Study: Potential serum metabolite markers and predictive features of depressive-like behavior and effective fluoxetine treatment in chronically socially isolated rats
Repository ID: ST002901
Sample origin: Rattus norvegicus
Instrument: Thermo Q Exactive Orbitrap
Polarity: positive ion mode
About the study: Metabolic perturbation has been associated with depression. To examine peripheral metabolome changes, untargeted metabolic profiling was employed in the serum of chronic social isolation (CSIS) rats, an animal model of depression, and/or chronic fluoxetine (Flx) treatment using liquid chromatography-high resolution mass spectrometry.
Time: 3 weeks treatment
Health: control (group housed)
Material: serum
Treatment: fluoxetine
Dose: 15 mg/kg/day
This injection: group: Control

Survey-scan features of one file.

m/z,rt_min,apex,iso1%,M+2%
84.057,0.11,4.1e5,-,-
83.057,0.11,2.7e5,-,-
60.045,0.22,4.4e5,-,-
105.042,0.40,2.6e5,-,-
82.048,0.46,2.5e5,-,-
83.052,0.46,6.9e4,-,-
64.016,0.58,2.3e5,-,-
83.053,0.58,5.3e4,-,-
83.054,0.64,5.5e4,-,-
83.080,0.64,4.3e4,-,-
84.057,0.70,4.9e5,-,-
60.081,0.70,2.7e4,-,-
342.336,0.76,6.8e5,20,-
366.336,0.76,3.7e5,-,-
370.367,0.76,3.3e5,25,-
390.335,0.76,1.8e5,-,-
368.351,0.76,1.6e5,-,-
118.122,0.76,1.3e5,-,-
129.138,0.76,4.0e4,-,-
147.983,0.76,3.5e4,-,-
94.065,0.76,2.5e4,-,-
671.574,0.87,1.5e6,50,-
738.600,0.87,1.3e6,-,-
706.611,0.87,1.0e6,56,-
687.568,0.87,5.6e5,-,-
896.768,0.87,3.5e5,72,-
599.501,0.87,1.3e5,-,-
614.482,0.87,7.8e4,-,-
83.070,0.87,4.4e4,-,-
319.226,0.93,1.1e6,-,-
317.210,0.93,9.5e5,-,-
119.085,0.93,8.3e5,-,-
117.070,0.93,8.2e5,-,-
335.220,0.93,7.1e5,-,-
315.194,0.93,6.5e5,-,-
872.766,0.93,6.4e5,63,-
147.116,0.93,6.2e5,-,-
279.231,0.93,6.0e5,-,-
165.091,0.93,5.8e5,-,-
175.148,0.93,5.7e5,-,-
299.199,0.93,5.4e5,-,-
121.101,0.93,5.0e5,-,-
135.116,0.93,4.9e5,-,-
333.205,0.93,4.9e5,-,-
115.054,0.93,4.9e5,-,-
133.101,0.93,4.8e5,-,-
105.070,0.93,4.6e5,-,-
149.096,0.93,4.0e5,-,-
145.101,0.93,3.9e5,-,-
123.116,0.93,3.9e5,-,-
351.215,0.93,3.9e5,-,-
205.122,0.93,3.2e5,-,-
191.106,0.93,2.8e5,-,-
152.070,0.93,2.8e5,-,-
132.080,0.93,2.8e5,-,-
293.210,0.93,2.8e5,-,-
109.101,0.93,2.6e5,-,-
135.080,0.93,2.6e5,-,-
219.137,0.93,2.6e5,-,-
137.096,0.93,2.2e5,-,-
848.765,0.93,2.1e5,48,-
200.164,0.93,2.0e5,-,-
163.111,0.93,1.8e5,-,-
427.355,0.93,1.8e5,-,-
167.106,0.93,1.6e5,-,-
195.137,0.93,1.5e5,-,-
171.137,0.93,1.5e5,-,-
209.117,0.93,1.5e5,-,-
391.340,0.93,1.4e5,-,-
97.065,0.93,1.3e5,-,-
225.148,0.93,1.3e5,-,-
846.751,0.93,1.2e5,-,-
512.414,0.99,1.5e6,-,-
211.132,0.99,5.1e5,-,-
171.149,0.99,4.2e5,-,-
214.180,0.99,3.6e5,-,-
123.080,0.99,2.8e5,-,-
197.117,0.99,2.7e5,-,-
177.091,0.99,2.4e5,-,-
139.111,0.99,2.3e5,-,-
251.184,0.99,2.1e5,-,-
151.111,0.99,1.7e5,-,-
253.143,0.99,1.3e5,-,-
284.185,0.99,1.2e5,-,-
207.137,0.99,1.2e5,-,-
83.049,0.99,1.0e5,-,-
125.107,0.99,6.6e4,-,-
84.057,1.04,1.1e6,-,-
874.782,1.04,5.8e5,55,-
179.117,1.04,4.8e5,-,-
212.127,1.04,3.9e5,-,-
130.159,1.04,3.5e5,-,-
627.533,1.04,3.4e5,-,-
67.042,1.04,2.6e5,-,-
128.107,1.04,2.4e5,-,-
125.096,1.04,2.3e5,-,-
194.117,1.04,2.2e5,-,-
170.117,1.04,2.0e5,-,-
101.071,1.04,1.9e5,-,-
224.127,1.04,1.8e5,-,-
306.205,1.04,1.6e5,-,-
196.133,1.04,1.3e5,-,-
186.148,1.04,1.3e5,-,-
166.086,1.04,1.2e5,-,-
196.096,1.04,7.7e4,-,-
214.143,1.04,7.3e4,-,-
136.021,1.04,6.5e4,-,-
104.107,1.10,1.4e6,-,-
208.133,1.10,2.7e5,-,-
461.397,1.10,2.6e5,-,-
366.335,1.10,2.2e5,-,-
222.148,1.10,1.0e5,-,-
206.117,1.10,9.2e4,-,-
144.080,1.10,8.7e4,-,-
223.169,1.15,3.7e5,-,-
169.133,1.15,1.4e5,-,-
216.159,1.15,9.0e4,-,-
153.065,1.15,8.6e4,-,-
123.055,1.21,6.8e5,-,-
301.215,1.21,2.7e5,-,-
150.091,1.21,1.4e5,-,-
387.139,1.21,3.2e4,-,-
111.055,1.27,1.6e5,-,-
158.096,1.27,1.1e5,-,-
151.086,1.27,8.6e4,-,-
335.220,1.33,2.2e5,22,-
203.070,1.33,1.8e5,-,-
269.137,1.33,6.6e4,-,-
244.153,1.39,1.3e6,-,-
166.086,1.39,1.3e6,-,-
252.158,1.39,8.5e5,-,-
196.096,1.39,7.7e5,-,-
223.051,1.39,4.4e5,-,-
200.127,1.39,4.4e5,-,-
270.169,1.39,4.1e5,-,-
251.084,1.39,3.8e5,-,-
209.091,1.39,3.7e5,-,-
155.070,1.39,3.4e5,-,-
214.143,1.39,3.3e5,-,-
351.215,1.39,3.2e5,-,-
161.070,1.39,2.9e5,-,-
120.080,1.39,2.6e5,-,-
322.200,1.39,2.4e5,-,-
272.148,1.39,2.4e5,-,-
228.122,1.39,2.3e5,-,-
282.169,1.39,2.2e5,-,-
168.101,1.39,2.2e5,-,-
208.096,1.39,2.1e5,-,-
227.138,1.39,2.1e5,-,-
202.143,1.39,2.0e5,-,-
224.127,1.39,1.9e5,-,-
205.041,1.39,1.9e5,-,-
267.170,1.39,1.9e5,-,-
242.138,1.39,1.7e5,-,-
296.184,1.39,1.6e5,-,-
254.174,1.39,1.6e5,-,-
225.048,1.39,1.4e5,-,-
266.138,1.39,1.4e5,-,-
222.112,1.39,1.4e5,-,-
317.210,1.39,1.3e5,-,-
154.086,1.39,1.3e5,-,-
214.107,1.39,1.3e5,-,-
129.102,1.39,1.3e5,-,-
184.133,1.39,1.2e5,-,-
180.101,1.39,1.2e5,-,-
237.123,1.39,1.2e5,-,-
286.164,1.39,1.2e5,-,-
238.143,1.39,1.0e5,-,-
264.158,1.39,1.0e5,-,-
284.185,1.39,9.8e4,-,-
298.164,1.39,9.5e4,-,-
235.168,1.39,8.6e4,-,-
221.128,1.39,7.8e4,-,-
251.138,1.39,7.7e4,-,-
272.184,1.39,6.7e4,-,-
254.158,1.39,6.6e4,-,-
290.159,1.39,6.3e4,-,-
353.231,1.39,6.1e4,-,-
167.106,1.39,5.0e4,-,-
109.101,1.39,5.0e4,-,-
155.117,1.39,4.7e4,-,-
304.174,1.39,4.7e4,-,-
255.158,1.39,4.3e4,-,-
121.064,1.39,4.0e4,-,-
140.107,1.44,9.7e5,-,-
151.096,1.44,8.0e5,-,-
563.263,1.44,5.7e5,40,-
212.149,1.44,4.9e5,-,-
168.123,1.44,4.7e5,-,-
130.086,1.44,4.0e5,-,-
170.117,1.44,3.5e5,-,-
158.117,1.44,1.8e5,-,-
251.184,1.44,1.2e5,-,-
81.046,1.44,8.0e4,-,-
145.985,1.44,7.0e4,-,-
83.080,1.44,5.0e4,-,-
294.227,1.44,2.6e4,-,-
256.175,1.50,1.4e6,-,-
226.143,1.50,8.3e5,-,-
297.144,1.50,3.6e5,-,-
300.179,1.50,7.4e4,-,-
147.983,1.50,2.2e4,-,-
344.227,1.55,1.3e6,-,-
281.058,1.55,1.2e6,-,-
60.045,1.55,1.1e6,-,-
186.112,1.55,1.1e6,-,-
212.127,1.55,1.0e6,-,-
158.081,1.55,8.2e5,-,-
89.071,1.55,6.7e5,-,-
172.096,1.55,5.2e5,-,-
164.070,1.55,4.7e5,-,-
119.060,1.55,4.4e5,-,-
86.060,1.55,4.3e5,-,-
202.086,1.55,4.2e5,-,-
83.058,1.55,4.2e5,-,-
146.081,1.55,4.0e5,-,-
211.107,1.55,3.3e5,-,-
152.070,1.55,2.9e5,-,-
274.164,1.55,2.9e5,-,-
160.096,1.55,2.8e5,-,-
155.081,1.55,2.5e5,-,-
144.102,1.55,2.4e5,-,-
220.096,1.55,2.4e5,-,-
198.112,1.55,2.3e5,-,-
188.091,1.55,2.1e5,-,-
101.071,1.55,2.1e5,-,-
125.096,1.55,2.1e5,-,-
183.112,1.55,1.9e5,-,-
202.107,1.55,1.9e5,-,-
140.070,1.55,1.9e5,-,-
156.102,1.55,1.7e5,-,-
244.117,1.55,1.7e5,-,-
142.086,1.55,1.5e5,-,-
130.050,1.55,1.5e5,-,-
136.075,1.55,1.4e5,-,-
255.112,1.55,1.4e5,-,-
303.231,1.55,1.3e5,-,-
125.071,1.55,1.2e5,-,-
143.081,1.55,1.2e5,-,-
181.097,1.55,1.1e5,-,-
216.122,1.55,1.0e5,-,-
167.081,1.55,9.7e4,-,-
260.148,1.55,9.5e4,-,-
367.210,1.55,9.4e4,-,-
206.117,1.55,9.1e4,-,-
137.071,1.55,8.7e4,-,-
205.097,1.55,8.5e4,-,-
144.065,1.55,8.2e4,-,-
190.107,1.55,6.6e4,-,-
182.081,1.55,5.8e4,-,-
288.179,1.55,5.2e4,-,-
246.096,1.55,4.3e4,-,-
111.055,1.60,1.4e6,-,-
219.112,1.60,1.1e6,-,-
247.107,1.60,1.1e6,-,-
388.253,1.60,9.7e5,-,-
130.065,1.60,7.6e5,-,-
132.065,1.60,7.0e5,-,-
61.040,1.60,5.9e5,-,-
225.123,1.60,4.0e5,-,-
169.097,1.60,3.3e5,-,-
188.070,1.60,3.1e5,-,-
201.102,1.60,2.3e5,-,-
141.065,1.60,2.1e5,-,-
128.070,1.60,1.9e5,-,-
213.123,1.60,1.7e5,-,-
301.117,1.60,1.7e5,-,-
282.133,1.60,1.6e5,-,-
170.081,1.60,1.5e5,-,-
159.091,1.60,1.4e5,-,-
112.075,1.60,1.1e5,-,-
76.039,1.60,9.6e4,-,-
122.084,1.60,8.5e4,-,-
148.075,1.60,8.1e4,-,-
81.047,1.60,3.6e4,-,-
104.070,1.66,4.3e5,-,-
128.107,1.66,3.0e5,-,-
174.112,1.66,2.7e5,-,-
79.021,1.66,1.9e5,-,-
110.060,1.66,1.8e5,-,-
189.094,1.66,1.4e5,-,-
114.055,1.66,1.3e5,-,-
232.117,1.66,6.3e4,-,-
122.060,1.66,3.4e4,-,-
107.060,1.66,2.6e4,-,-
239.138,1.71,8.9e5,12,-
177.102,1.71,2.5e5,-,-
134.096,1.71,2.1e5,-,-
195.112,1.71,1.2e5,-,-
202.107,1.77,6.9e5,-,-
432.279,1.77,5.9e5,-,-
246.133,1.77,3.0e5,-,-
299.138,1.77,2.3e5,-,-
96.044,1.77,1.7e5,-,-
171.112,1.77,1.7e5,-,-
154.062,1.82,7.3e5,-,-
184.096,1.82,5.4e5,-,-
178.089,1.82,4.1e5,-,-
114.091,1.82,4.1e5,-,-
178.062,1.82,2.8e5,-,-
175.047,1.82,2.5e5,-,-
135.055,1.82,2.3e5,-,-
133.076,1.82,1.9e5,-,-
168.065,1.82,1.3e5,-,-
80.049,1.82,8.9e4,-,-
121.076,1.82,7.9e4,-,-
83.068,1.82,7.1e4,-,-
83.051,1.82,6.3e4,-,-
476.305,1.87,4.7e5,-,-
245.149,1.87,3.5e5,-,-
255.064,1.87,2.3e5,-,-
227.175,1.87,2.3e5,-,-
103.955,1.87,4.8e4,-,-
136.035,1.87,3.7e4,-,-
75.100,1.87,3.0e4,-,-
130.065,1.93,1.4e6,-,-
83.057,1.93,2.0e5,-,-
102.055,1.93,1.3e5,-,-
475.334,1.93,1.2e5,-,-
243.101,1.93,1.1e5,-,-
125.107,1.93,9.1e4,-,-
131.162,1.93,2.9e4,-,-
127.050,1.99,7.4e5,-,-
173.128,1.99,2.7e5,-,-
84.081,1.99,2.5e5,-,-
207.066,1.99,2.1e5,-,-
83.069,1.99,7.8e4,-,-
67.029,1.99,4.8e4,-,-
131.089,1.99,4.1e4,-,-
408.203,2.04,1.4e6,19,-
189.046,2.04,1.4e6,11,35
165.010,2.04,1.3e6,8,31
165.046,2.04,9.4e5,14,-
84.057,2.04,6.8e5,5,-
221.110,2.04,6.3e5,12,-
60.045,2.04,5.9e5,-,-
225.081,2.04,5.9e5,-,-
128.062,2.04,5.9e5,12,-
115.054,2.04,4.7e5,7,-
248.083,2.04,4.1e5,17,26
141.010,2.04,3.7e5,8,29
129.069,2.04,3.7e5,-,-
138.994,2.04,3.6e5,-,-
105.042,2.04,3.5e5,-,-
520.331,2.04,3.3e5,-,-
128.081,2.04,3.1e5,-,-
154.077,2.04,2.9e5,-,-
156.101,2.04,2.9e5,-,-
143.085,2.04,2.3e5,-,-
652.476,2.04,2.3e5,-,-
227.078,2.04,2.2e5,-,-
143.118,2.04,2.1e5,-,-
172.088,2.04,1.8e5,-,-
144.093,2.04,1.8e5,-,-
116.061,2.04,1.7e5,-,-
168.080,2.04,1.7e5,-,-
370.367,2.04,1.4e5,-,-
178.041,2.04,1.3e5,-,-
155.081,2.04,1.3e5,-,-
140.991,2.04,1.2e5,-,-
211.060,2.04,1.1e5,-,-
130.077,2.04,1.1e5,-,-
343.339,2.04,9.0e4,-,-
142.023,2.04,8.2e4,-,-
130.073,2.04,8.2e4,-,-
142.065,2.04,8.1e4,-,-
144.056,2.04,7.5e4,-,-
114.010,2.04,7.2e4,-,-
142.077,2.04,6.4e4,-,-
344.227,2.04,5.3e4,-,-
167.038,2.04,5.3e4,-,-
607.421,2.04,5.2e4,-,-
127.053,2.04,5.1e4,-,-
105.110,2.04,5.0e4,-,-
101.037,2.04,4.8e4,-,-
542.844,2.04,4.8e4,-,-
133.063,2.04,4.3e4,-,-
143.073,2.04,4.3e4,-,-
171.080,2.04,4.1e4,-,-
149.015,2.04,4.1e4,-,-
108.081,2.04,4.0e4,-,-
96.057,2.04,2.7e4,-,-
67.053,2.04,2.1e4,-,-
224.072,2.09,1.3e6,8,33
224.074,2.09,1.1e6,9,37
164.073,2.09,6.8e5,-,-
83.058,2.09,6.3e5,-,-
151.030,2.09,5.5e5,19,35
207.047,2.09,3.6e5,-,-
140.026,2.09,3.4e5,-,-
207.049,2.09,3.3e5,-,-
224.065,2.09,2.9e5,-,-
167.073,2.09,2.3e5,-,-
390.149,2.09,2.1e5,-,-
177.046,2.09,1.8e5,-,-
226.065,2.09,1.6e5,-,-
225.075,2.09,1.6e5,-,-
166.034,2.09,1.3e5,-,-
152.026,2.09,1.3e5,-,-
371.117,2.09,1.2e5,-,-
